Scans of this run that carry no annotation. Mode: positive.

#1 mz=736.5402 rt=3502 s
strong:
184.0518	294.3440	295.3627	663.5701
medium:
185.1016	607.5522
weak:
186.0827	664.6771	701.6622	718.7332

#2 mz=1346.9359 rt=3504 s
strong:
1143.9072
medium:
539.5543	550.5733	633.0192	639.8704	656.8793	657.7689	913.1060	982.0300	983.1519	1005.6896	1090.2839
weak:
396.7435	709.1860	760.6356	976.2970	980.2056	1313.1836

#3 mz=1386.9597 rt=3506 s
strong:
309.1592	812.7357	883.1099	931.2148	1022.1356	1106.7822	1183.1283	1183.8080	1255.8188	1285.1833	1296.8584	1299.3184	1341.1741	1343.6316
medium:
417.9917	458.4271	478.7686	654.4114	892.8165	966.2693	1023.1093	1033.9791	1055.8567	1312.0842	1315.3057

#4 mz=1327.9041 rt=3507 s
strong:
495.3094	496.4229	552.4609	607.6145	608.5988	663.5250	664.6038	665.6880
medium:
497.3895	551.5934	553.4771	609.6174
weak:
384.1960	439.3854	440.3699	441.3078	762.9673	1098.2605	1128.4692	1257.1359	1293.3104	1319.4910

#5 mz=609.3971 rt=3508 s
strong:
282.2781	310.3098	496.2671	497.2699	553.3322	609.3975
medium:
325.3211	343.3315	353.3521	371.3611	440.2049	441.2061	552.3293	591.5814	592.5615	607.3784
weak:
111.8415	141.1626	294.0291	406.9233	503.6768	551.3079	563.6410

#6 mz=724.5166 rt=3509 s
strong:
364.3276	665.6094	681.7340
medium:
184.0797	185.0521	311.3853	361.4053	386.3524	600.6588	664.6003	706.7172
weak:
164.1472	186.1535	459.3074	468.5014	583.7031	599.8004	601.7126	609.4938	663.6748	666.7791	668.7401	707.6514

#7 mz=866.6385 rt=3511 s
strong:
184.0291	185.1295	611.6456	681.7034	806.7701	848.8596
medium:
204.1328	262.1080	283.3404	310.3369	482.5820	492.7928	506.3911	523.5015	563.6765	606.7913	652.8998	674.9519	679.9004	735.7512	781.8625	784.7400	807.7345	808.9386	830.9801	838.8729	848.1405	849.9115

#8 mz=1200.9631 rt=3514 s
strong:
538.6726	551.6508	663.6139
medium:
307.2452	309.3500	471.2198	495.4828	557.4461	726.7222	761.7637	912.8959	916.7518	957.0902	999.3990	1000.1265	1078.8467	1142.3352	1169.2378	1182.7297
weak:
276.2274	300.3472	310.7826	356.2090	490.0847	729.2766	1033.6261	1153.1858	1164.9614

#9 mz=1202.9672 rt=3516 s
strong:
538.7327	539.8641	564.4417	608.5109	622.2669	624.4554	663.6421	664.6641	665.7676	684.7156	710.5724	762.4243	814.9276	816.4990	832.6904	907.2728	986.2898	1011.3064	1089.1942	1143.1895	1144.8864	1155.2069	1164.7375	1185.4098
medium:
447.1270	807.5256	1022.8988	1098.1172

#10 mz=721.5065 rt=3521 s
strong:
184.0798	579.7548	580.6989
medium:
185.0202

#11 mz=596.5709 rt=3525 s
strong:
578.9469	579.7340
medium:
300.3007	311.3046	355.2608	454.5281	464.4667	479.8750	489.1184	535.4998	536.7808	537.3829	538.4581	540.4902	550.6721	561.7929	577.7160	580.4618	587.0364
weak:
240.1308	255.0806	357.4428	407.2816	433.3640	442.5127	507.6010	543.7860	560.7413

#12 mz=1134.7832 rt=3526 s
strong:
233.2814	459.2219	464.7624	521.4200	550.5228	571.9738	627.8678	630.8645	727.8398	785.8336	792.8021	800.6355	850.8553	960.8115	972.9238	978.2744	1073.2694	1075.4070	1076.3636	1103.1593	1111.5105	1117.1472	1126.4474
medium:
474.0156	531.3737	574.3102	616.9603	823.5818

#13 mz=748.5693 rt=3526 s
strong:
184.1044	607.7043
medium:
185.0875	605.7203	606.7684
weak:
364.3743	608.3455	624.8066

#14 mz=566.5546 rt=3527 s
strong:
548.6845	549.6927

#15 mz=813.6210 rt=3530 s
strong:
184.1238
medium:
185.0981	628.6664	754.6758	795.8768
weak:
186.0501	630.7631	753.7401

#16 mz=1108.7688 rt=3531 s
strong:
255.2849	309.3427	325.3466	719.7640	771.6036	946.9839	1019.8436	1051.9623	1091.1387
medium:
284.2636	424.2038	499.4475	500.4918	502.4897	504.3835	627.7180	668.9445	724.0533	850.8536	854.9384	862.9449	892.9800	995.0599	1043.0663	1048.9427	1058.0574	1080.2837	1092.2367

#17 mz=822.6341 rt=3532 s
strong:
184.0162	681.7172
medium:
763.6255
weak:
184.9965	639.6793

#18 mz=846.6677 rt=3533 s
strong:
184.0427	591.7837	661.7784	705.7438	786.8922	787.7089	788.8234	828.8021	829.7483
medium:
506.4911	507.5018	508.4890	552.6047	590.7529	594.4691	659.7211	660.8572	663.6591	684.7563	728.8715	753.0000	810.7678	811.8918	814.8948
weak:
185.0048	562.4684	657.8448	792.9006

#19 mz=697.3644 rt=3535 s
strong:
323.3007	340.0408	680.3189
medium:
305.3108
weak:
566.7612	678.3006	679.0653	680.9410

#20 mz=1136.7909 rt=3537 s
strong:
367.4001	498.5032	499.5861	524.7600	534.3856	780.8954	821.1459	852.7070	876.6461	953.0620	996.6649	999.8391	1025.0447	1047.3618	1061.2184	1077.1971	1099.5973	1119.3643
medium:
450.4360	514.4236	751.7039	772.8651	786.7698	811.5918	812.6337	891.0474	897.5776	1103.4305

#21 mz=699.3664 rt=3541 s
strong:
323.3264	324.3344	681.4878	682.4295
medium:
305.3774	306.3162	340.0728	341.0092	342.0672
weak:
307.3220	679.8017

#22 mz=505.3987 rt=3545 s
strong:
487.5224
medium:
151.1168	253.2452	267.2928	281.2199	283.1370	365.3995	421.3852	429.3240	445.5050	447.4786	459.4433	469.4762	488.4843
weak:
109.0977	123.1406	137.1113	193.1818	221.2380	235.2033	239.2409	309.3311	337.3959	407.4836	417.1001	431.4772	435.2900	489.1920

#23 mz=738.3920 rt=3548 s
strong:
378.3564	695.6559	720.7537
medium:
184.1382	361.3279	400.4485	482.5329	558.7302	576.7789	614.6802	663.0414	663.7103	665.6278	678.7590	719.8632	721.6277
weak:
185.1150	459.3300	481.8321	484.3986	551.6891	560.8296	597.7162	607.6257	664.6108	679.8267	680.7939	703.8260

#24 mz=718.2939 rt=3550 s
strong:
184.0280	340.3270	378.3378	379.3143	577.6357	699.6826
medium:
339.3357	380.3326	392.3569	393.4049	700.7086
weak:
341.2861	364.4168	365.3344	391.4461	405.3952	478.3633	576.6788	578.3878	657.7000

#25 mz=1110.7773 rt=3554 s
strong:
407.3297	480.2755	498.4749	559.0443	571.4609	672.7395	681.5206	760.8641	788.9510	859.8812	995.5377	1036.9701	1051.0747	1052.2046	1054.0532	1079.2844	1092.8518	1095.1282
medium:
293.2349	425.9993	435.4357	665.4243	785.1848	861.2899	862.8202	920.1486	967.1282	1049.0979

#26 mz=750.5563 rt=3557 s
strong:
184.0726	185.0765	387.2870
medium:
186.0762	361.2740	551.3209	609.5674
weak:
95.0851	96.0087	106.8908	121.1009	124.9975	201.1639	251.1235	266.2876	314.9968	359.2571	522.5400	566.3073	607.3821

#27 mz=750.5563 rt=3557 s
strong:
184.1020	364.3105	387.3915	390.4443	392.2813	607.6934	608.7211	609.6860	707.7411	732.7211
medium:
185.1320	186.1011	359.3083	606.7009	626.7750	663.5771
weak:
312.3687	340.0721	366.2932	386.4145	392.9216	446.3575	565.8118	605.6741	610.5568	625.4678	649.9114	731.9888

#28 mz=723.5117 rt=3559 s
strong:
184.0727	185.0764
medium:
146.9808	186.0769
weak:
137.0940	141.9696	148.8748	162.1604	177.1373	246.7988	316.9538	402.0806	496.2649	507.0018	552.3231	577.5200	587.9825	608.3861	620.5446	667.4825

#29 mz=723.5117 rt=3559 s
strong:
184.0534	185.0203	599.6263	663.5660	664.5741	705.7837	706.6450
medium:
186.0153	598.7502	607.8998	665.5533	667.6188	705.0310
weak:
364.4482	467.4866	483.4979	551.5335	577.5971	582.0900	608.6237	625.6901	666.6024	686.8645	687.6816

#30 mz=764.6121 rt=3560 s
strong:
184.0727	185.0763
medium:
186.0770	262.2520
weak:
764.6046

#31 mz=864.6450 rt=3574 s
strong:
183.9901
medium:
679.7544	805.6000	846.9401
weak:
506.4190	524.6167	526.5503	580.4732	639.7438	777.6790	782.7791	804.6641	806.7135	845.9622	847.9023

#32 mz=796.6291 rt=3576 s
strong:
184.0642	655.7009
medium:
737.6709
weak:
613.7565	656.3480

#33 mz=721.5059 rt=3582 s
strong:
184.0921
medium:
185.0736	371.0815	579.7126	580.6630	703.6984
weak:
365.3821	663.6687	704.5740

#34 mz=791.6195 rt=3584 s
strong:
184.0730	185.0765	186.0772
weak:
124.9996	187.0806

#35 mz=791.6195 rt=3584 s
strong:
184.0760	185.0469	186.0302
medium:
606.7570	610.7517	611.7348	629.8105
weak:
187.0476	262.3092	650.6472	748.7202	773.7379

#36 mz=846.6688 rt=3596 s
strong:
661.7375
medium:
184.1109	786.9271	787.6864	788.7898	828.8997	829.8428
weak:
662.8851	684.6348	705.7288	810.9102

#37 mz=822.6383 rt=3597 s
strong:
184.0658	681.6964	763.7200
medium:
762.6567
weak:
639.7574	764.6033	804.8070

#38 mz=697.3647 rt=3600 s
strong:
323.3416	340.0436	680.2839
medium:
305.3248	566.8626	678.8846
weak:
387.3967	573.6423	599.7000	641.5834	681.0504

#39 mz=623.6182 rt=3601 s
strong:
296.2938	310.3094	339.3360	353.3514	357.3466	371.3618	605.5948
medium:
282.2791	299.3058	300.2878	324.3260	340.3194	354.3356	511.2563	606.5792
weak:
95.0853	109.1005	264.2685	281.2943	297.2794	311.2933	327.3341	343.3307	367.3692	385.3758	455.1961	565.5694	567.3221

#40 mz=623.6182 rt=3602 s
strong:
339.3808	565.6478	605.7303
medium:
353.4303	567.4682	606.6997
weak:
296.3603	340.3972	357.4370	367.4399	566.3265	604.7825

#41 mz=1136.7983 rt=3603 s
strong:
545.4473	637.4321	650.8744	779.8668	811.6228	973.1530	996.8838	1036.9110	1074.9763	1119.1105
medium:
310.3172	413.3613	428.4941	522.9900	598.6095	630.3439	656.8233	810.9592	812.6321	836.0615	838.8738	971.0507	995.0507	1012.1681	1051.5914	1077.2827	1102.9912	1120.0515

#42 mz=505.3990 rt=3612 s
strong:
487.5504
medium:
151.1685	281.2189	283.1277	417.2946	431.3609	445.4321	447.4938	449.3636	459.5354	488.5120	497.0380
weak:
123.1252	137.1531	179.2149	193.1994	221.2218	237.1897	253.3025	263.2899	375.3685	379.4108	393.3922	407.4844	446.4601	453.5353	460.5386	489.2747

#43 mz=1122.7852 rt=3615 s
strong:
309.3121	518.2461	653.8499	668.8224	778.7197	801.6666	899.2563	934.6201	952.9325	975.1901	1007.1117	1023.2007	1045.1281	1061.6935	1062.8013	1065.2177	1081.1917	1105.2524
medium:
824.8301	833.6255	862.0981	865.5220	915.6030	950.5391	976.2664	1065.9082	1087.0110	1092.8761

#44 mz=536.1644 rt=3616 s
strong:
149.0444	281.0503	299.0608	415.0352
medium:
167.0548	221.0835	223.0628	239.0940	341.0165	344.9751	359.0273	503.1051
weak:
297.0817	326.9639

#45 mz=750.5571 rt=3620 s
strong:
184.0637	359.3476	361.3645	364.3268	387.3951	390.3549	392.3526	609.6797	626.7401	663.5955	707.6149	732.7092
medium:
185.0831	186.1151	365.4308	391.3230	607.7300	608.8295	625.7879	649.8447	690.8669	706.8872	715.0551	731.8235	733.7362
weak:
674.8926	692.8076	715.8513

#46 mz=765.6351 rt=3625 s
strong:
116.1067	368.3511	765.6324
medium:
123.1165	142.1222	184.0727	185.0763	198.1845
weak:
186.0770	394.3669	450.4289	690.5637

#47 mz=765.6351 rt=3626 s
strong:
184.0571	368.4102	481.4658	568.5996	690.7003
medium:
185.0249	198.1131	311.3429	316.2447	394.4607	624.7852
weak:
186.0250	369.2060	406.4222	580.7512	584.7864	641.7845	667.7377	733.7438	747.8799

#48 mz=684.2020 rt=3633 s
strong:
149.0446	221.0838	225.0424	239.0943	285.0090	341.0172	355.0692	359.0277	429.0879
medium:
167.0551	223.0630	281.0506	299.0611	400.9840	418.9946	475.0023
weak:
266.9982	295.1024	415.0356	489.0547

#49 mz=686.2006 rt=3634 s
strong:
149.0445	221.0836	225.0424	239.0941	285.0088	299.0609	341.0167	342.0175	343.0150	355.0689	356.0695	357.0666	359.0276	360.0281	361.0250	429.0872	431.0858
medium:
167.0549	222.0842	223.0787	226.0424	227.0382	281.0504	287.0059	301.0578	402.9819	430.0880	476.9997

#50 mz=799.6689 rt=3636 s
strong:
184.1076	658.7339	781.7943
medium:
740.6808
weak:
185.1215	657.6628	739.8799

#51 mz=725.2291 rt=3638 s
strong:
361.3285	364.3021	627.6793	666.6371	681.6024	706.6935	707.6647
medium:
362.3937	365.3461	579.6652	600.7098	601.6050	608.8190	665.5969	667.7552	669.6451	682.6373	708.6522
weak:
340.0898	443.4782	468.4889	583.7230	599.6149	605.6949	664.7769	668.6866	688.6547	689.7461

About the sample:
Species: Homo sapiens
Mass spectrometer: LTQ Orbitrap Velos
Study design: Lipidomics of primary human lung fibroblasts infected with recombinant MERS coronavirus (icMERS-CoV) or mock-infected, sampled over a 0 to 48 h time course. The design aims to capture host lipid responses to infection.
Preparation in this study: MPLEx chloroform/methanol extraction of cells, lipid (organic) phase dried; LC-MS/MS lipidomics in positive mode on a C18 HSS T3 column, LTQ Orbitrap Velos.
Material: primary lung fibroblasts
Method: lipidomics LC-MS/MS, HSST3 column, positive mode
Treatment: icMERS-CoV infection
Time: 48 h
Project: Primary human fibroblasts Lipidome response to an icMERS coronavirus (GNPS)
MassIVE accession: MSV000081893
